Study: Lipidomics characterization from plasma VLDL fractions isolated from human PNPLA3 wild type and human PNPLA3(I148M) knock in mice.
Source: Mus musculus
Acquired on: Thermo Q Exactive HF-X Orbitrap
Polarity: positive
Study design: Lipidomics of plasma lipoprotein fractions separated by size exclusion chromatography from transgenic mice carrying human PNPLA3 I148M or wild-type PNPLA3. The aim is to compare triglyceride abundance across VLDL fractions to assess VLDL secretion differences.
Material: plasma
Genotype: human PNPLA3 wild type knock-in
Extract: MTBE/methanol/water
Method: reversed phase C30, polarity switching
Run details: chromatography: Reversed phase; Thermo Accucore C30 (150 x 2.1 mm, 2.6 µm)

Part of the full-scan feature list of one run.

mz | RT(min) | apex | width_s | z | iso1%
775.595 | 13.25 | 1.0e7 | 9 | 1 | 44
773.688 | 13.25 | 1.4e6 | 11 | - | -
789.683 | 13.25 | 1.2e6 | 11 | 1 | 49
752.608 | 13.27 | 1.7e7 | 11 | - | -
774.590 | 13.27 | 6.9e5 | 8 | - | -
751.600 | 13.27 | 6.6e5 | 9 | - | -
785.589 | 13.28 | 4.9e5 | 11 | - | -
753.550 | 13.30 | 1.2e6 | 10 | 1 | 37
745.657 | 13.30 | 1.0e6 | 11 | 1 | 50
723.602 | 13.31 | 9.2e6 | 17 | 1 | 49
729.660 | 13.31 | 7.9e5 | 12 | - | -
784.586 | 13.33 | 9.6e5 | 11 | - | -
711.567 | 13.56 | 3.5e6 | 7 | 1 | 42
684.204 | 13.70 | 1.7e6 | 9 | 1 | 68
713.656 | 13.88 | 1.4e6 | 15 | 1 | 53
735.638 | 13.88 | 1.0e6 | 14 | 1 | 54
665.582 | 13.93 | 5.1e5 | 17 | - | -
834.602 | 14.05 | 1.3e6 | 11 | 1 | 61
734.570 | 14.08 | 5.9e5 | 12 | - | -
760.586 | 14.20 | 4.7e6 | 11 | 1 | 44
537.395 | 14.36 | 5.8e5 | 8 | 1 | 40
810.601 | 14.43 | 4.3e6 | 11 | 1 | 52
1005.858 | 14.54 | 1.3e7 | 10 | 1 | 72
1043.941 | 14.54 | 6.2e5 | 9 | 1 | 50
1042.928 | 14.54 | 5.5e5 | 10 | - | -
983.876 | 14.55 | 2.8e7 | 9 | 1 | 67
1000.902 | 14.55 | 2.0e6 | 9 | 1 | 69
1071.940 | 14.55 | 1.9e6 | 9 | 1 | 72
1021.831 | 14.55 | 8.3e5 | 9 | 1 | 59
550.629 | 14.57 | 8.6e6 | 8 | 1 | 44
1027.913 | 14.57 | 7.4e5 | 8 | 1 | 84
963.907 | 14.59 | 5.3e6 | 9 | 1 | 66
786.601 | 14.67 | 4.5e6 | 12 | 1 | 51
299.110 | 14.90 | 4.8e5 | 432 | - | -
758.222 | 15.05 | 2.1e6 | 7 | 1 | 65
636.557 | 15.62 | 5.0e5 | 6 | 1 | 37
227.070 | 15.71 | 7.6e5 | 459 | - | -
226.174 | 15.71 | 5.4e5 | 729 | - | -
658.625 | 15.84 | 5.8e5 | 11 | 1 | 34
663.580 | 15.86 | 6.3e5 | 11 | 1 | 48
788.616 | 15.93 | 5.4e5 | 13 | 1 | 43
605.584 | 15.96 | 1.5e6 | 6 | 1 | 40
610.540 | 15.96 | 1.2e6 | 6 | 1 | 36
832.241 | 16.20 | 1.6e6 | 6 | - | -
833.242 | 16.20 | 1.4e6 | 6 | - | -
834.240 | 16.20 | 1.2e6 | 6 | 1 | 53
565.567 | 16.21 | 7.2e5 | 8 | 1 | 41
587.549 | 16.21 | 5.5e5 | 10 | - | -
246.101 | 16.77 | 5.9e5 | 421 | - | -
764.640 | 16.79 | 5.1e5 | 13 | 1 | 60
906.260 | 16.99 | 1.5e6 | 6 | 1 | 84
753.614 | 17.04 | 6.3e5 | 5 | - | -
813.685 | 17.05 | 7.4e5 | 10 | 1 | 47
691.612 | 17.16 | 3.3e6 | 7 | 1 | 54
686.657 | 17.16 | 3.1e6 | 7 | 1 | 41
669.630 | 17.16 | 2.1e6 | 7 | 1 | 48
649.661 | 17.16 | 1.1e6 | 7 | 1 | 49
671.642 | 17.16 | 1.0e6 | 7 | 1 | 39
757.694 | 17.16 | 9.4e5 | 8 | 1 | 51
939.849 | 17.17 | 4.8e5 | 6 | 1 | 62
225.171 | 17.18 | 4.2e6 | 868 | - | -
369.352 | 17.18 | 7.9e5 | 11 | 1 | 28
766.656 | 17.58 | 8.8e5 | 12 | 1 | 56
771.612 | 17.61 | 6.2e5 | 12 | 1 | 56
980.279 | 17.63 | 1.3e6 | 6 | 1 | 94
939.849 | 17.69 | 9.0e5 | 6 | 1 | 56
961.831 | 17.69 | 9.0e5 | 7 | 1 | 60
967.881 | 17.98 | 3.2e6 | 7 | 1 | 69
989.863 | 17.98 | 3.2e6 | 8 | 1 | 63
947.912 | 17.98 | 1.1e6 | 6 | 1 | 66
1054.298 | 18.15 | 1.2e6 | 5 | 1 | 99
209.176 | 18.38 | 1.4e6 | 764 | - | -
355.282 | 18.38 | 8.9e5 | 375 | - | -
984.906 | 18.50 | 1.1e6 | 5 | 1 | 84
967.881 | 18.51 | 5.9e6 | 7 | 1 | 69
989.863 | 18.51 | 5.6e6 | 7 | 1 | 70
947.912 | 18.51 | 1.3e6 | 8 | 1 | 70
1055.944 | 18.51 | 6.9e5 | 7 | 1 | 64
1129.318 | 18.60 | 1.1e6 | 6 | 1 | 90
1128.317 | 18.60 | 9.3e5 | 6 | - | -
328.254 | 18.85 | 4.9e5 | 271 | - | -
942.755 | 19.58 | 7.0e5 | 7 | 1 | 83
992.772 | 19.61 | 6.8e5 | 5 | 1 | 66
371.277 | 19.63 | 8.5e5 | 307 | - | -
968.771 | 19.82 | 8.5e5 | 6 | 1 | 75
868.739 | 19.90 | 1.2e6 | 9 | 1 | 56
873.695 | 19.90 | 4.9e5 | 6 | 1 | 54
892.740 | 19.92 | 6.5e5 | 7 | 1 | 53
918.755 | 19.93 | 2.2e6 | 8 | 1 | 64
923.711 | 19.93 | 5.5e5 | 14 | 1 | 82
894.755 | 19.99 | 2.7e6 | 14 | 1 | 59
899.711 | 19.99 | 7.6e5 | 14 | 1 | 69
944.771 | 20.02 | 5.1e6 | 5 | 1 | 65
949.726 | 20.02 | 1.3e6 | 5 | 1 | 64
327.250 | 20.06 | 2.4e6 | 458 | - | -
868.740 | 20.14 | 1.6e6 | 7 | 1 | 61
873.695 | 20.14 | 4.8e5 | 6 | 1 | 77
918.755 | 20.15 | 8.3e5 | 8 | 1 | 64
968.770 | 20.17 | 1.1e6 | 6 | 1 | 75
818.724 | 20.21 | 1.0e6 | 8 | 1 | 56
250.178 | 20.25 | 8.2e5 | 296 | - | -
679.576 | 20.25 | 6.0e5 | 256 | 1 | 57
792.708 | 20.25 | 5.0e5 | 8 | 1 | 47
849.695 | 20.28 | 6.1e5 | 17 | 1 | 82
844.739 | 20.30 | 2.4e6 | 18 | 1 | 62
870.755 | 20.31 | 1.0e7 | 8 | 1 | 58
875.711 | 20.31 | 2.4e6 | 8 | 1 | 62
941.792 | 20.31 | 9.5e5 | 9 | 1 | 64
894.755 | 20.33 | 5.2e6 | 11 | 1 | 70
970.785 | 20.33 | 1.0e6 | 7 | 1 | 71
899.711 | 20.34 | 1.3e6 | 6 | 1 | 52
965.792 | 20.34 | 5.0e5 | 10 | 1 | 54
944.770 | 20.36 | 1.5e6 | 6 | 1 | 79
896.771 | 20.40 | 1.4e7 | 10 | 1 | 65
901.726 | 20.40 | 3.2e6 | 10 | 1 | 61
967.808 | 20.40 | 1.3e6 | 11 | 1 | 71
868.739 | 20.46 | 4.9e5 | 5 | 1 | 54
951.742 | 20.49 | 2.1e6 | 6 | 1 | 65
1017.825 | 20.49 | 1.3e6 | 6 | 1 | 77
946.786 | 20.50 | 1.4e7 | 6 | 1 | 72
920.771 | 20.52 | 3.4e7 | 6 | 1 | 68
870.755 | 20.52 | 1.3e7 | 6 | 1 | 63
991.809 | 20.52 | 2.9e6 | 6 | 1 | 63
875.711 | 20.52 | 2.1e6 | 7 | 1 | 64
941.792 | 20.52 | 1.2e6 | 5 | 1 | 71
968.917 | 20.52 | 7.7e5 | 6 | 1 | 56
973.802 | 20.52 | 5.3e5 | 8 | 1 | 54
925.726 | 20.53 | 4.9e6 | 6 | 1 | 68
941.702 | 20.53 | 6.8e5 | 5 | 1 | 63
884.771 | 20.58 | 8.8e5 | 7 | 1 | 56
858.755 | 20.59 | 1.0e6 | 7 | 1 | 65
844.739 | 20.62 | 5.7e5 | 6 | - | -
927.742 | 20.68 | 2.1e6 | 9 | 1 | 66
310.235 | 20.68 | 5.4e5 | 146 | - | -
922.787 | 20.69 | 1.3e7 | 9 | 1 | 66
901.726 | 20.69 | 3.5e6 | 6 | 1 | 65
967.808 | 20.69 | 1.7e6 | 6 | 1 | 69
993.825 | 20.69 | 1.2e6 | 8 | 1 | 69
896.771 | 20.71 | 2.2e7 | 6 | 1 | 62
908.771 | 20.71 | 5.1e5 | 6 | 1 | 66
794.723 | 20.72 | 6.4e5 | 9 | 1 | 53
846.755 | 20.78 | 3.0e7 | 7 | 1 | 59
851.711 | 20.78 | 4.4e6 | 6 | 1 | 63
374.303 | 20.78 | 5.1e5 | 90 | - | -
867.684 | 20.78 | 5.1e5 | 6 | 1 | 60
825.695 | 20.78 | 4.8e5 | 11 | 1 | 50
917.792 | 20.79 | 2.7e6 | 6 | 1 | 63
820.740 | 20.81 | 3.4e6 | 12 | 1 | 55
919.716 | 20.82 | 8.8e5 | 5 | 1 | 52
954.813 | 20.82 | 4.8e5 | 5 | 1 | 56
898.786 | 20.84 | 8.2e7 | 6 | 1 | 63
903.742 | 20.84 | 7.1e6 | 6 | 1 | 59
969.824 | 20.84 | 6.2e6 | 6 | 1 | 69
227.114 | 20.84 | 7.9e5 | 231 | - | -
224.691 | 20.84 | 7.8e5 | 6 | - | -
965.828 | 20.84 | 7.3e5 | 5 | 1 | 90
870.756 | 20.84 | 6.8e5 | 6 | - | -
751.518 | 20.84 | 6.3e5 | 69 | - | -
224.698 | 20.84 | 5.7e5 | 5 | - | -
224.942 | 20.84 | 5.0e5 | 6 | - | -
940.814 | 20.85 | 9.6e5 | 7 | 1 | 86
575.503 | 20.85 | 7.2e5 | 7 | 1 | 38
599.504 | 20.85 | 5.8e5 | 7 | 1 | 47
747.523 | 20.85 | 5.2e5 | 25 | - | -
993.781 | 20.85 | 4.9e5 | 7 | 1 | 72
872.771 | 20.87 | 1.5e8 | 6 | 1 | 60
943.808 | 20.87 | 1.2e7 | 6 | 1 | 64
893.700 | 20.87 | 1.5e6 | 6 | 1 | 59
218.188 | 20.87 | 1.4e6 | 6 | 2 | 23
250.988 | 20.87 | 1.2e6 | 500 | - | -
218.195 | 20.87 | 1.0e6 | 6 | 2 | 19
939.812 | 20.87 | 9.4e5 | 7 | - | -
218.439 | 20.87 | 8.6e5 | 6 | - | -
928.799 | 20.87 | 7.4e5 | 6 | 1 | 66
1029.882 | 20.87 | 7.2e5 | 5 | 1 | 62
218.445 | 20.87 | 6.5e5 | 6 | - | -
927.809 | 20.87 | 6.3e5 | 9 | - | -
914.818 | 20.87 | 6.2e5 | 4 | - | -
877.726 | 20.88 | 1.3e7 | 6 | 1 | 62
915.814 | 20.88 | 1.0e6 | 6 | 1 | 63
948.802 | 20.92 | 1.0e7 | 6 | 1 | 74
953.758 | 20.92 | 9.9e5 | 6 | 1 | 63
972.799 | 20.92 | 7.9e5 | 4 | 1 | 83
1019.841 | 20.92 | 7.3e5 | 6 | 1 | 71
922.787 | 20.96 | 3.7e7 | 6 | 1 | 64
993.824 | 20.96 | 2.7e6 | 5 | 1 | 63
927.742 | 20.97 | 4.3e6 | 5 | 1 | 60
700.632 | 20.97 | 8.6e5 | 7 | - | -
910.787 | 20.97 | 5.1e5 | 13 | 1 | 81
705.586 | 20.97 | 5.0e5 | 10 | 1 | 59
896.771 | 21.00 | 5.7e6 | 6 | 1 | 62
974.817 | 21.00 | 1.2e6 | 5 | 1 | 77
901.727 | 21.00 | 8.3e5 | 5 | 1 | 65
886.787 | 21.01 | 2.9e6 | 5 | 1 | 58
860.771 | 21.03 | 4.8e6 | 6 | 1 | 58
865.726 | 21.03 | 8.4e5 | 5 | 1 | 52
851.678 | 21.03 | 7.9e5 | 7 | 1 | 60
705.639 | 21.03 | 5.3e5 | 22 | - | -
408.309 | 21.07 | 1.1e6 | 19 | - | -
369.352 | 21.07 | 8.6e5 | 7 | 1 | 34
